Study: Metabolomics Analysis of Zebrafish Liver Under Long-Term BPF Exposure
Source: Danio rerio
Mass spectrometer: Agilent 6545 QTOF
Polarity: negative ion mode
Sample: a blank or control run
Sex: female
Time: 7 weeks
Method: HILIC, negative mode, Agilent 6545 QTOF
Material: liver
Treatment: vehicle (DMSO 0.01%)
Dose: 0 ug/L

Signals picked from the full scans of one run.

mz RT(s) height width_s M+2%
267.2 61 8.1e2 8 -
297.2 61 6.1e2 7 -
116.9 61 5.1e2 20 -
275.2 61 4.9e2 4 -
293.2 62 3.3e4 6 2
790.5 62 2.1e4 8 17
227.2 62 2.1e3 7 -
241.2 62 8.8e2 8 -
814.5 62 8.2e2 8 -
515.3 63 6.7e4 7 4
762.5 63 2.6e4 7 29
821.6 63 1.7e4 3 5
788.5 63 9.2e3 8 -
786.5 63 4.6e3 8 -
940.6 63 1.7e3 7 -
746.5 63 1.1e3 8 -
776.5 63 1.0e3 7 -
760.5 63 7.1e2 7 -
92.0 63 5.8e2 42 -
143.1 63 5.2e2 7 -
892.6 64 5.7e4 7 -
894.6 64 2.7e4 7 12
890.6 64 2.5e4 7 -
850.6 64 1.8e4 6 25
912.5 64 3.1e3 7 -
876.6 64 2.6e3 7 -
736.5 64 2.6e3 7 22
880.6 64 2.3e3 7 -
938.6 64 2.0e3 8 -
914.6 64 2.0e3 8 -
878.6 64 1.6e3 7 -
874.6 64 1.6e3 7 -
920.6 64 1.3e3 7 28
888.5 64 1.2e3 8 -
918.6 64 1.1e3 7 -
199.2 64 9.6e2 7 -
834.6 64 8.4e2 6 -
716.5 64 5.7e2 8 -
866.6 65 3.1e5 8 19
820.6 65 9.5e4 7 6
840.5 65 3.3e4 7 -
818.6 65 3.1e4 7 -
844.6 65 1.1e4 7 -
842.6 65 1.1e4 7 -
846.6 65 8.5e3 7 8
864.5 65 7.4e3 7 -
804.6 65 4.6e3 7 18
848.6 65 3.7e3 7 -
816.5 65 2.0e3 8 -
824.5 65 1.9e3 7 -
802.6 65 1.7e3 7 -
826.6 65 9.9e2 7 -
916.6 65 9.5e2 8 -
828.6 65 8.6e2 7 -
830.6 65 7.7e2 7 -
266.6 65 4.7e2 9 -
794.6 66 1.3e3 8 -
832.6 66 6.3e2 7 -
185.2 66 5.2e2 5 -
376.1 66 5.1e2 8 -
171.1 67 3.8e3 7 -
115.1 67 6.8e2 41 -
545.3 67 6.4e2 12 -
157.1 68 9.7e3 6 -
248.1 68 1.5e3 5 -
364.2 68 7.6e2 4 -
381.2 69 7.3e2 11 -
336.1 69 5.8e2 9 -
545.3 71 1.4e3 5 -
143.1 71 1.2e3 6 -
531.3 72 2.0e6 6 7
529.3 72 6.7e3 7 -
763.6 72 2.2e3 8 14
498.3 73 6.6e3 5 8
113.0 73 6.0e3 6 -
69.0 73 8.8e2 5 -
220.1 74 6.5e3 5 -
628.3 75 1.3e4 4 16
524.3 75 7.1e3 5 11
185.0 75 2.6e3 5 -
182.0 75 1.5e3 5 -
610.4 75 1.3e3 4 -
568.3 75 1.2e3 4 -
612.3 75 7.5e2 4 -
608.4 75 7.4e2 4 -
518.3 75 5.2e2 4 -
582.3 76 4.1e4 4 -
584.4 76 2.5e4 4 -
580.3 76 1.2e4 4 -
540.3 76 9.3e3 4 -
480.3 76 6.7e3 4 -
129.1 76 4.7e3 4 -
409.2 76 4.0e3 5 -
566.3 76 2.3e3 4 -
478.3 76 2.2e3 4 -
602.3 76 1.7e3 4 -
619.3 76 1.3e3 4 -
435.2 76 1.3e3 4 -
617.3 76 1.3e3 4 -
568.3 76 1.1e3 5 -
